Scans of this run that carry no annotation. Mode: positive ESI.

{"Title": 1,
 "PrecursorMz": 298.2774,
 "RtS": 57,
 "mz": [124.117, 137.136, 207.044, 225.943, 239.235, 257.246, 257.288, 258.250, 275.255, 298.279],
 "y": [8, 8, 8, 7, 22, 100, 8, 14, 20, 8]}

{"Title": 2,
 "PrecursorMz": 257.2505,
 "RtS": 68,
 "mz": [103.075, 107.087, 109.100, 111.117, 117.091, 145.121, 153.126, 163.149, 187.171, 213.923],
 "y": [64, 65, 54, 60, 100, 62, 48, 56, 57, 52]}

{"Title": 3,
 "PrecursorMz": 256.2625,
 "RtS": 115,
 "mz": [103.077, 109.103, 135.120, 167.003, 177.002, 178.170, 215.202, 219.210, 237.220, 256.262],
 "y": [79, 69, 79, 100, 69, 79, 76, 76, 79, 76]}

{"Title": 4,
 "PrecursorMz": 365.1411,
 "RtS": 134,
 "mz": [151.094, 167.065, 177.057, 244.100, 262.860, 267.165, 287.116, 348.110, 363.227, 365.136],
 "y": [7, 12, 7, 5, 7, 8, 7, 7, 7, 100]}

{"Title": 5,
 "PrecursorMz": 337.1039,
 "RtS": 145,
 "mz": [120.082, 193.084, 275.245, 277.214, 281.138, 302.352, 313.114, 315.041, 335.136, 337.105],
 "y": [7, 7, 7, 6, 6, 7, 7, 6, 5, 100]}

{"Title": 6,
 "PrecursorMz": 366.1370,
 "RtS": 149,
 "mz": [146.037, 167.083, 199.134, 207.067, 243.088, 244.106, 268.271, 279.075, 349.197, 366.138],
 "y": [41, 32, 33, 33, 35, 32, 30, 30, 35, 100]}

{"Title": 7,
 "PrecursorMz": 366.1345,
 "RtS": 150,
 "mz": [154.061, 181.157, 183.100, 192.072, 236.143, 297.175, 306.246, 338.678, 357.242, 366.139],
 "y": [26, 27, 25, 28, 44, 26, 30, 31, 26, 100]}

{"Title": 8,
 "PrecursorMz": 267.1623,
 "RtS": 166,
 "mz": [117.070, 125.058, 133.103, 149.097, 179.074, 193.091, 205.198, 249.116, 265.107, 265.143],
 "y": [27, 24, 24, 25, 26, 28, 24, 54, 38, 100]}

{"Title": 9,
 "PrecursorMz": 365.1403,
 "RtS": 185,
 "mz": [110.034, 169.091, 243.097, 253.146, 263.092, 267.080, 325.079, 354.220, 363.185, 365.135],
 "y": [8, 8, 5, 9, 8, 14, 8, 9, 8, 100]}

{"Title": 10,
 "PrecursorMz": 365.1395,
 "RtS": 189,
 "mz": [107.047, 163.078, 231.094, 258.079, 307.065, 309.161, 319.209, 331.147, 363.179, 365.136],
 "y": [5, 7, 5, 4, 5, 5, 5, 4, 5, 100]}

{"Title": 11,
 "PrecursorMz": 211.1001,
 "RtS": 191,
 "mz": [90.904, 105.035, 105.071, 106.036, 119.090, 131.090, 149.060, 150.064, 177.052, 195.910],
 "y": [4, 24, 6, 10, 4, 4, 100, 17, 4, 4]}

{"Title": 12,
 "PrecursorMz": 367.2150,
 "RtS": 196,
 "mz": [109.105, 140.045, 145.066, 191.084, 197.896, 251.124, 255.079, 365.137, 365.194, 367.213],
 "y": [8, 7, 8, 7, 7, 13, 9, 100, 14, 30]}

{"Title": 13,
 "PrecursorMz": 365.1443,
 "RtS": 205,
 "mz": [105.071, 123.081, 150.026, 181.123, 184.086, 202.111, 217.122, 238.098, 265.873, 363.217],
 "y": [96, 93, 78, 100, 81, 100, 74, 74, 74, 81]}

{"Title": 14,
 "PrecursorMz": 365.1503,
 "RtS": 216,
 "mz": [99.048, 225.104, 243.105, 291.192, 303.203, 304.065, 307.155, 331.194, 363.179, 363.273],
 "y": [71, 100, 93, 64, 86, 75, 54, 75, 57, 68]}

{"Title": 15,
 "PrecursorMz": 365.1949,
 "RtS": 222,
 "mz": [137.098, 138.132, 163.037, 191.070, 223.095, 243.097, 271.239, 280.065, 363.181, 365.191],
 "y": [49, 49, 62, 51, 49, 51, 56, 56, 100, 72]}

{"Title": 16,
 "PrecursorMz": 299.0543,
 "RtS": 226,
 "mz": [158.976, 160.973, 200.985, 202.982, 203.986, 255.008, 257.003, 257.249, 297.054, 299.054],
 "y": [24, 13, 17, 19, 10, 12, 20, 34, 100, 92]}

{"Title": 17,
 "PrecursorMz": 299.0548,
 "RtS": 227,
 "mz": [158.976, 160.974, 176.041, 200.985, 202.985, 255.010, 257.005, 257.246, 297.055, 299.053],
 "y": [24, 14, 10, 9, 13, 9, 19, 21, 88, 100]}

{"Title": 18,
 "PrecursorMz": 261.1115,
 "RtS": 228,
 "mz": [139.110, 163.017, 175.076, 203.036, 213.066, 224.988, 247.143, 251.138, 259.138, 261.112],
 "y": [8, 9, 8, 8, 8, 8, 8, 12, 9, 100]}

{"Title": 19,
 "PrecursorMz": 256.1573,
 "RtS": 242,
 "mz": [105.034, 117.091, 123.118, 153.129, 163.076, 164.078, 188.179, 228.106, 239.129],
 "y": [15, 13, 5, 4, 100, 12, 5, 3, 9]}

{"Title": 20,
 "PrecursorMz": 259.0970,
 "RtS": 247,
 "mz": [137.096, 137.133, 138.118, 149.136, 159.138, 164.081, 170.038, 205.183, 257.253, 259.093],
 "y": [16, 15, 17, 16, 17, 15, 20, 16, 34, 100]}

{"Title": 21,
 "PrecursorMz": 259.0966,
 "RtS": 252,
 "mz": [97.103, 109.101, 115.078, 146.121, 173.151, 190.077, 198.935, 256.982, 257.247, 259.095],
 "y": [9, 9, 9, 9, 8, 8, 8, 9, 30, 100]}

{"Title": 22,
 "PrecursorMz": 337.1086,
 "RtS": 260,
 "mz": [99.082, 109.068, 109.099, 133.018, 166.980, 205.124, 209.112, 268.998, 275.005, 337.106],
 "y": [9, 8, 8, 11, 8, 8, 8, 8, 8, 100]}

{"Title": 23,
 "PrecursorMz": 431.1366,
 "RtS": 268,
 "mz": [204.086, 238.034, 271.023, 287.060, 343.048, 357.051, 377.272, 395.277, 429.240, 431.134],
 "y": [10, 10, 10, 17, 18, 11, 13, 19, 11, 100]}

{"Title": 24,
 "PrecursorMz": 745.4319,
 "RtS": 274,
 "mz": [240.232, 241.235, 259.147, 296.168, 343.295, 344.301, 365.278, 366.281, 414.241, 461.287],
 "y": [100, 16, 8, 8, 60, 15, 29, 15, 8, 9]}

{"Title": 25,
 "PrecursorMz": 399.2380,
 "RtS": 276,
 "mz": [183.029, 211.026, 227.127, 258.052, 259.054, 312.070, 315.051, 330.078, 373.094, 388.119],
 "y": [100, 55, 49, 42, 43, 42, 47, 59, 65, 54]}

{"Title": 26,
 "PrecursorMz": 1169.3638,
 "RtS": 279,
 "mz": [350.081, 365.101, 366.104, 395.076, 410.097, 425.121, 426.126, 767.230, 768.237, 827.252],
 "y": [10, 57, 14, 50, 23, 100, 24, 59, 27, 32]}

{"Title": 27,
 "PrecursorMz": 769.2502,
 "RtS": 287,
 "mz": [105.069, 288.969, 335.220, 336.225, 337.106, 397.095, 425.091, 455.134, 456.135, 723.685],
 "y": [9, 11, 37, 9, 100, 11, 21, 31, 11, 11]}

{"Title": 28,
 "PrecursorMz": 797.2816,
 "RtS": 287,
 "mz": [127.081, 157.106, 161.058, 363.246, 365.136, 366.138, 367.152, 385.696, 455.131, 456.142],
 "y": [7, 6, 7, 6, 100, 26, 8, 6, 46, 9]}

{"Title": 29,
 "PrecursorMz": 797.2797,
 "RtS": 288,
 "mz": [196.983, 206.124, 365.136, 365.215, 366.139, 383.061, 410.071, 425.085, 455.131, 456.144],
 "y": [9, 9, 100, 10, 15, 10, 11, 28, 79, 13]}

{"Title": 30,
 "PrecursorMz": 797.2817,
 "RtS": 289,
 "mz": [341.127, 363.216, 365.135, 366.138, 367.137, 409.278, 425.080, 426.090, 455.129, 456.133],
 "y": [9, 11, 100, 15, 8, 9, 12, 11, 37, 17]}

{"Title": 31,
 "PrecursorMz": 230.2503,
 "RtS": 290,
 "mz": [101.940, 103.071, 163.945, 174.128, 175.142, 181.950, 191.098, 197.013, 220.109, 230.247],
 "y": [5, 5, 11, 5, 5, 5, 6, 5, 5, 100]}

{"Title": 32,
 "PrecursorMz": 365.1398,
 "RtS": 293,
 "mz": [110.073, 205.052, 228.226, 243.098, 278.036, 303.191, 331.179, 348.273, 363.214, 365.134],
 "y": [5, 11, 8, 12, 9, 6, 8, 6, 7, 100]}

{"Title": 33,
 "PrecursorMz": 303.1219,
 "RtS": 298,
 "mz": [107.049, 151.072, 164.151, 216.002, 243.096, 262.119, 268.105, 285.277, 301.177, 303.119],
 "y": [7, 7, 7, 6, 7, 8, 6, 7, 12, 100]}

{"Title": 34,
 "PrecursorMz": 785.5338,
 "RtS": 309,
 "mz": [268.264, 269.267, 371.327, 372.329],
 "y": [100, 19, 74, 26]}

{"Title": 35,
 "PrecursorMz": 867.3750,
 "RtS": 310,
 "mz": [140.085, 147.113, 268.262, 290.246, 393.305, 437.195, 453.166, 454.169, 455.167, 536.094],
 "y": [3, 3, 5, 4, 5, 4, 100, 23, 12, 4]}

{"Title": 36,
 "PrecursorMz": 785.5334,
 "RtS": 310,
 "mz": [211.202, 268.262, 269.266, 270.266, 371.327, 372.329, 373.331, 414.240, 415.215, 437.199],
 "y": [3, 100, 21, 5, 92, 25, 6, 3, 4, 4]}

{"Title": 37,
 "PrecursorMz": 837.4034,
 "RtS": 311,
 "mz": [101.058, 151.072, 195.084, 295.193, 339.191, 423.199, 424.204, 437.197, 438.199, 537.633],
 "y": [10, 10, 11, 10, 10, 100, 35, 42, 15, 14]}

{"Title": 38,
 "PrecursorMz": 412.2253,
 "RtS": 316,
 "mz": [105.032, 119.089, 120.023, 177.090, 178.095, 183.017, 273.166, 275.179, 377.195, 395.195],
 "y": [14, 26, 8, 100, 11, 7, 9, 7, 11, 8]}

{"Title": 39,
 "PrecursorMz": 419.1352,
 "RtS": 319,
 "mz": [147.130, 151.073, 199.042, 233.075, 299.080, 376.128, 384.132, 417.189, 417.254, 419.134],
 "y": [10, 10, 11, 11, 11, 11, 11, 24, 16, 100]}

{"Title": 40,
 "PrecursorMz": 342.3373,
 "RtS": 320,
 "mz": [105.036, 105.069, 106.039, 115.076, 127.114, 163.075, 164.078, 189.110, 340.356, 342.337],
 "y": [12, 8, 8, 8, 8, 20, 9, 11, 10, 100]}

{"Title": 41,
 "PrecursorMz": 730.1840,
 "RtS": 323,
 "mz": [105.034, 149.061, 197.013, 371.083, 414.285, 416.067, 417.067, 434.075, 435.079, 436.086],
 "y": [27, 31, 31, 13, 14, 61, 21, 100, 16, 11]}

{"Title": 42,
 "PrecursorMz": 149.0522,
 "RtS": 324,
 "mz": [105.034, 106.036, 121.029],
 "y": [100, 26, 12]}

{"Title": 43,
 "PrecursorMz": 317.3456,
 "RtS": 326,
 "mz": [93.069, 105.034, 106.088, 149.060, 150.063, 151.109, 159.121, 209.121, 245.224, 298.309],
 "y": [4, 18, 6, 100, 12, 4, 3, 4, 3, 4]}

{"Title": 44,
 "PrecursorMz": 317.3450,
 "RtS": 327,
 "mz": [105.035, 106.037, 125.133, 141.163, 149.059, 150.067, 193.157, 235.202, 263.244, 281.256],
 "y": [24, 11, 9, 16, 100, 11, 10, 10, 10, 10]}

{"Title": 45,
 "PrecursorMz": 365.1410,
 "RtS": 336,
 "mz": [105.046, 107.088, 173.132, 192.963, 209.135, 215.141, 244.104, 329.099, 363.156, 363.280],
 "y": [7, 7, 7, 7, 6, 7, 11, 7, 100, 7]}

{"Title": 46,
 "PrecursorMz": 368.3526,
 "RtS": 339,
 "mz": [92.060, 236.178, 243.112, 263.144, 270.022, 300.267, 321.932, 365.139, 366.141, 368.353],
 "y": [6, 6, 6, 7, 6, 6, 5, 8, 10, 100]}

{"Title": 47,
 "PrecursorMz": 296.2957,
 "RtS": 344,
 "mz": [119.090, 131.083, 153.124, 164.151, 181.851, 205.007, 221.222, 257.249, 264.850, 296.294],
 "y": [6, 6, 6, 7, 6, 6, 7, 13, 6, 100]}

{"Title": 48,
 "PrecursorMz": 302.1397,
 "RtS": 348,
 "mz": [105.035, 112.051, 163.075, 164.080, 177.031, 191.183, 245.163, 258.249, 263.144, 265.222],
 "y": [28, 7, 100, 21, 8, 7, 7, 9, 7, 7]}

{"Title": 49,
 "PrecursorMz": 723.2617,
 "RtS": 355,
 "mz": [191.136, 196.098, 270.927, 365.127, 381.108, 382.110, 385.264, 386.301, 416.229, 703.361],
 "y": [9, 8, 9, 12, 100, 19, 17, 9, 9, 9]}

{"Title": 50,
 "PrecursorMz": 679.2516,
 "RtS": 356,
 "mz": [143.082, 177.115, 189.085, 217.152, 241.123, 337.106, 338.112, 365.136, 366.140, 677.459],
 "y": [12, 16, 10, 12, 10, 80, 13, 100, 23, 10]}

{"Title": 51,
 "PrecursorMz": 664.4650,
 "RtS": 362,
 "mz": [105.036, 209.066, 309.192, 365.134, 366.138, 462.107, 647.434, 648.427, 664.464],
 "y": [4, 4, 3, 100, 45, 3, 7, 3, 36]}

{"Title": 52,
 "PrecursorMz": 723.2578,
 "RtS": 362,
 "mz": [215.021, 365.137, 379.159, 381.110, 382.116, 383.110, 384.114, 407.233, 532.225, 576.285],
 "y": [5, 11, 9, 100, 25, 13, 8, 6, 5, 6]}

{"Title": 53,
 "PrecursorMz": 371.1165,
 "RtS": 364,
 "mz": [105.034, 106.037, 133.103, 150.989, 163.076, 164.079, 191.002, 368.145, 369.120, 371.114],
 "y": [79, 16, 10, 10, 100, 13, 15, 12, 12, 76]}

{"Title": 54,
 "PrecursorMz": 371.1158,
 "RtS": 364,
 "mz": [105.033, 106.038, 163.077, 164.077, 209.032, 283.261, 309.098, 368.143, 368.352, 371.113],
 "y": [79, 7, 100, 13, 7, 12, 14, 12, 9, 63]}

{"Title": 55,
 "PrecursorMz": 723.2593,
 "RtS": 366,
 "mz": [141.096, 261.145, 365.129, 366.138, 379.147, 381.111, 382.107, 383.114, 384.117, 721.471],
 "y": [5, 5, 7, 7, 8, 100, 24, 14, 7, 6]}

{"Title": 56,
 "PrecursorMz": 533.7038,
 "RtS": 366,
 "mz": [105.035, 163.074, 235.022, 281.108, 362.127, 363.129, 381.099, 399.112, 503.135, 504.145],
 "y": [34, 31, 11, 11, 100, 23, 11, 31, 14, 11]}

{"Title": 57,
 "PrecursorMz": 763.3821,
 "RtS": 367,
 "mz": [101.066, 221.054, 321.144, 365.136, 419.073, 421.232, 422.237, 423.245, 435.085, 437.082],
 "y": [4, 9, 11, 19, 4, 100, 22, 5, 10, 10]}

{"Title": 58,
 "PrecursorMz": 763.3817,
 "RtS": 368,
 "mz": [146.981, 221.058, 365.133, 366.139, 421.233, 422.237, 423.242],
 "y": [4, 3, 23, 3, 100, 22, 3]}

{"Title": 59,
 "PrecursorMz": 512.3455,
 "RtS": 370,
 "mz": [227.199, 228.205, 451.316, 453.184, 503.828, 504.332, 504.819, 506.306, 506.812, 512.344],
 "y": [100, 30, 26, 20, 39, 37, 29, 76, 20, 90]}

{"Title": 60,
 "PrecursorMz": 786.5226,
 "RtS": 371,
 "mz": [167.103, 199.123, 227.201, 228.206, 309.197, 349.186, 769.491, 770.492, 771.507, 786.520],
 "y": [7, 7, 100, 23, 7, 9, 28, 12, 9, 99]}

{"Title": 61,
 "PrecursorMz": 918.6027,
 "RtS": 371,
 "mz": [227.200, 319.933, 321.929, 341.936, 431.949, 453.949, 565.964, 677.974, 789.992, 918.602],
 "y": [43, 25, 42, 32, 25, 29, 43, 83, 100, 53]}

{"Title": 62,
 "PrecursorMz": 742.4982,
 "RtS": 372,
 "mz": [155.067, 215.135, 227.167, 227.200, 228.203, 355.218, 617.296, 725.465, 726.476, 742.492],
 "y": [9, 8, 8, 100, 19, 12, 8, 19, 10, 84]}

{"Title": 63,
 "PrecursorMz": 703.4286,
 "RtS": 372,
 "mz": [171.119, 227.126, 227.202, 229.206, 343.157, 365.131, 399.185, 503.243, 671.405, 703.423],
 "y": [5, 5, 11, 12, 6, 29, 9, 7, 5, 100]}

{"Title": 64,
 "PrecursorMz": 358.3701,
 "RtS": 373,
 "mz": [105.033, 163.022, 163.077, 177.090, 182.971, 184.059, 323.200, 325.328, 356.372, 358.367],
 "y": [44, 8, 73, 7, 8, 8, 9, 9, 20, 100]}

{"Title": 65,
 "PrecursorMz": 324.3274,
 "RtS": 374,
 "mz": [110.108, 117.068, 126.137, 199.081, 263.893, 265.258, 285.279, 297.024, 302.189, 324.326],
 "y": [6, 6, 6, 6, 6, 7, 15, 6, 6, 100]}

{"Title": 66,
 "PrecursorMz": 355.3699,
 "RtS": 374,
 "mz": [111.117, 132.110, 178.096, 324.326, 325.328, 331.305, 332.151, 338.340, 353.347, 355.368],
 "y": [8, 8, 10, 42, 8, 8, 9, 21, 11, 100]}

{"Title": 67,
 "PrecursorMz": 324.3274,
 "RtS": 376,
 "mz": [117.094, 139.006, 205.027, 234.115, 239.161, 248.126, 275.160, 277.192, 290.099, 324.326],
 "y": [8, 6, 7, 7, 7, 7, 12, 7, 8, 100]}

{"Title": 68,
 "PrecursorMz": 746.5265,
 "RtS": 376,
 "mz": [109.102, 143.110, 161.121, 227.199, 228.205, 325.093, 353.225, 729.502, 730.497, 746.527],
 "y": [8, 9, 9, 69, 12, 9, 18, 26, 12, 100]}

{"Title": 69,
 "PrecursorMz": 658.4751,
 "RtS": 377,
 "mz": [227.202, 228.204, 229.216, 380.098, 383.199, 398.111, 641.447, 641.531, 656.456, 658.473],
 "y": [80, 12, 11, 10, 24, 18, 33, 11, 13, 100]}

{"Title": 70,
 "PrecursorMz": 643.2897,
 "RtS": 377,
 "mz": [133.087, 221.146, 227.201, 301.138, 365.137, 366.138, 367.106, 367.148, 435.321, 521.656],
 "y": [8, 8, 15, 14, 100, 30, 8, 6, 7, 6]}

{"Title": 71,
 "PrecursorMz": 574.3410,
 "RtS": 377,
 "mz": [121.026, 149.024, 150.030, 205.085, 206.089, 279.159, 280.164, 301.142, 437.215, 539.313],
 "y": [12, 100, 12, 53, 10, 70, 13, 55, 10, 11]}

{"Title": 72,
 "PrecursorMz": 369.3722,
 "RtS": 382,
 "mz": [137.131, 180.011, 322.274, 324.326, 325.329, 351.244, 366.725, 367.141, 367.178, 367.372],
 "y": [3, 3, 4, 100, 22, 4, 4, 5, 4, 5]}

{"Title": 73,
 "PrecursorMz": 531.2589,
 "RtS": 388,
 "mz": [155.099, 213.223, 245.138, 427.308, 447.308, 511.520, 523.342, 527.233, 529.350, 531.257],
 "y": [7, 6, 9, 15, 12, 8, 7, 7, 19, 100]}

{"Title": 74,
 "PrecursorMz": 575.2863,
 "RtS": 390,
 "mz": [149.059, 163.074, 254.144, 259.115, 281.241, 326.245, 483.287, 495.330, 572.459, 575.283],
 "y": [13, 15, 9, 9, 11, 10, 9, 9, 12, 100]}

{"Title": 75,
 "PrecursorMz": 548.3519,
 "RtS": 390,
 "mz": [257.253, 301.274, 451.362, 452.366, 468.390, 469.396, 470.391, 473.349, 529.365, 546.396],
 "y": [11, 10, 73, 17, 100, 21, 11, 16, 12, 9]}

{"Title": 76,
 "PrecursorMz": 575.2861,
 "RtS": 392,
 "mz": [133.086, 142.941, 149.060, 163.074, 301.285, 337.102, 455.346, 471.333, 495.386, 575.284],
 "y": [9, 9, 8, 7, 6, 9, 15, 11, 13, 100]}

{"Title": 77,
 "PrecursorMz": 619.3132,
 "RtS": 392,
 "mz": [151.035, 195.060, 236.229, 239.087, 281.093, 499.361, 515.352, 539.351, 617.419, 619.309],
 "y": [5, 4, 3, 9, 3, 15, 4, 3, 4, 100]}

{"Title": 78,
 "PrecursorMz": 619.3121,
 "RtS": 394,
 "mz": [142.938, 239.088, 319.225, 367.278, 371.236, 499.362, 500.357, 539.413, 616.488, 619.310],
 "y": [4, 4, 4, 3, 3, 11, 4, 9, 4, 100]}

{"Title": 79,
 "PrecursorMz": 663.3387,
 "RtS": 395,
 "mz": [177.112, 195.062, 265.104, 287.149, 543.386, 544.389, 583.385, 659.511, 660.517, 663.336],
 "y": [2, 3, 3, 3, 22, 4, 2, 2, 4, 100]}

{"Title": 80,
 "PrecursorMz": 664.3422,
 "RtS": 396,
 "mz": [133.084, 195.064, 337.108, 338.107, 513.225, 543.386, 544.386, 583.436, 584.442, 664.337],
 "y": [15, 16, 16, 16, 10, 71, 25, 25, 10, 100]}

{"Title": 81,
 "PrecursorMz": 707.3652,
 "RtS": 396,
 "mz": [239.087, 365.136, 587.411, 588.416, 589.420, 606.431, 607.427, 627.471, 704.544, 707.362],
 "y": [3, 3, 22, 4, 3, 5, 3, 2, 3, 100]}

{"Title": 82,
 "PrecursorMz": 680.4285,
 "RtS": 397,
 "mz": [283.265, 365.135, 583.441, 584.454, 585.446, 600.465, 601.471, 602.476, 677.450, 678.451],
 "y": [8, 14, 14, 9, 11, 100, 38, 9, 10, 9]}

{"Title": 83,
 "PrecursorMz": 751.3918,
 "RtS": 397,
 "mz": [309.127, 631.438, 632.446, 649.453, 650.455, 651.453, 652.462, 747.565, 748.566, 751.390],
 "y": [4, 37, 20, 6, 15, 9, 4, 5, 5, 100]}

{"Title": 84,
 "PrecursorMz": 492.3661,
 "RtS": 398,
 "mz": [133.085, 277.039, 392.749, 459.363, 483.851, 484.352, 484.857, 486.328, 486.827, 492.362],
 "y": [33, 16, 27, 14, 85, 33, 15, 27, 19, 100]}

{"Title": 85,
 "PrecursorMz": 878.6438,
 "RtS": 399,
 "mz": [133.085, 307.845, 763.545, 777.576, 781.528, 782.527, 794.503, 795.417, 796.402, 878.644],
 "y": [7, 8, 8, 17, 66, 30, 8, 11, 8, 100]}

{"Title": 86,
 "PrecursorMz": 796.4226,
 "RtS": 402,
 "mz": [111.045, 177.091, 201.112, 273.169, 377.196, 401.215, 473.274, 577.301, 601.322, 673.381],
 "y": [23, 100, 20, 29, 61, 40, 23, 28, 33, 24]}

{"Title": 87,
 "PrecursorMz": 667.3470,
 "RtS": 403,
 "mz": [283.266, 325.198, 326.205, 363.890, 365.135, 366.136, 368.147, 663.463, 664.473, 665.474],
 "y": [16, 33, 29, 11, 100, 14, 10, 38, 68, 34]}

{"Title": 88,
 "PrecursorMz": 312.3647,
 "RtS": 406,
 "mz": [105.033, 123.118, 127.117, 144.054, 149.059, 232.990, 278.096, 310.355, 312.363],
 "y": [1, 2, 2, 2, 5, 2, 2, 2, 100]}

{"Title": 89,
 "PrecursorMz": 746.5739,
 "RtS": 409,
 "mz": [163.080, 283.263, 345.692, 406.215, 610.026, 729.537, 731.523, 739.472, 741.448, 746.563],
 "y": [10, 24, 9, 10, 9, 25, 9, 9, 17, 100]}

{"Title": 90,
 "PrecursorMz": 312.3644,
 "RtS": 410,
 "mz": [95.085, 141.132, 147.934, 153.095, 177.092, 187.152, 235.135, 259.909, 301.263, 312.363],
 "y": [1, 1, 1, 1, 1, 1, 1, 1, 1, 100]}

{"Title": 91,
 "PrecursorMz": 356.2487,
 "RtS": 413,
 "mz": [111.047, 117.077, 152.017, 158.993, 163.075, 223.175, 235.144, 277.297, 331.305, 334.211],
 "y": [50, 48, 62, 55, 52, 50, 50, 52, 100, 50]}

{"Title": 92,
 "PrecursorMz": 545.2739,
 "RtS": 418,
 "mz": [127.072, 142.936, 300.133, 317.182, 343.223, 430.807, 441.312, 445.304, 542.398, 545.273],
 "y": [6, 8, 6, 8, 6, 6, 9, 6, 7, 100]}

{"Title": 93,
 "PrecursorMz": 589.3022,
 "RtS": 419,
 "mz": [239.089, 279.110, 282.124, 380.297, 469.344, 546.357, 547.350, 551.366, 569.374, 589.297],
 "y": [4, 4, 9, 4, 7, 12, 4, 8, 12, 100]}

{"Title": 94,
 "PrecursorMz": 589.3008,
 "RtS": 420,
 "mz": [142.938, 185.784, 282.126, 469.355, 470.341, 485.348, 546.354, 551.365, 569.370, 589.298],
 "y": [14, 6, 6, 9, 6, 5, 8, 5, 6, 100]}

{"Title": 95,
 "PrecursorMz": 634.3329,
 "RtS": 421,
 "mz": [177.116, 243.122, 337.099, 465.316, 469.962, 514.376, 524.839, 625.906, 631.423, 634.327],
 "y": [22, 20, 28, 20, 20, 33, 29, 29, 58, 100]}

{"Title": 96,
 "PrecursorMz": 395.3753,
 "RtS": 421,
 "mz": [133.086, 133.102, 145.100, 195.123, 255.211, 271.265, 301.277, 377.326, 378.330, 393.346],
 "y": [26, 22, 23, 94, 20, 23, 20, 100, 38, 21]}

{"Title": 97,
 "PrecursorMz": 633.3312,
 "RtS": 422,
 "mz": [133.087, 228.169, 299.992, 513.378, 622.929, 629.245, 631.232, 631.394, 631.428, 633.323],
 "y": [16, 10, 10, 23, 16, 10, 11, 13, 10, 100]}

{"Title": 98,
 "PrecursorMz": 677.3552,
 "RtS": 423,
 "mz": [146.114, 239.088, 287.142, 325.236, 337.111, 365.135, 557.401, 597.460, 675.457, 677.352],
 "y": [5, 8, 8, 5, 9, 13, 13, 7, 10, 100]}

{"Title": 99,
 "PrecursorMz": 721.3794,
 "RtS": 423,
 "mz": [287.143, 311.273, 343.216, 375.201, 601.431, 602.427, 620.442, 621.450, 634.200, 721.380],
 "y": [10, 9, 10, 9, 28, 12, 19, 15, 10, 100]}

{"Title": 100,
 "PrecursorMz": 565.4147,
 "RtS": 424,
 "mz": [146.090, 287.231, 461.272, 517.862, 556.897, 559.883, 562.327, 563.323, 563.386, 565.412],
 "y": [12, 11, 14, 12, 27, 15, 13, 16, 12, 100]}

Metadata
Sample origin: Homo sapiens
Acquired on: maXis
Sample: material: skin swab
Title: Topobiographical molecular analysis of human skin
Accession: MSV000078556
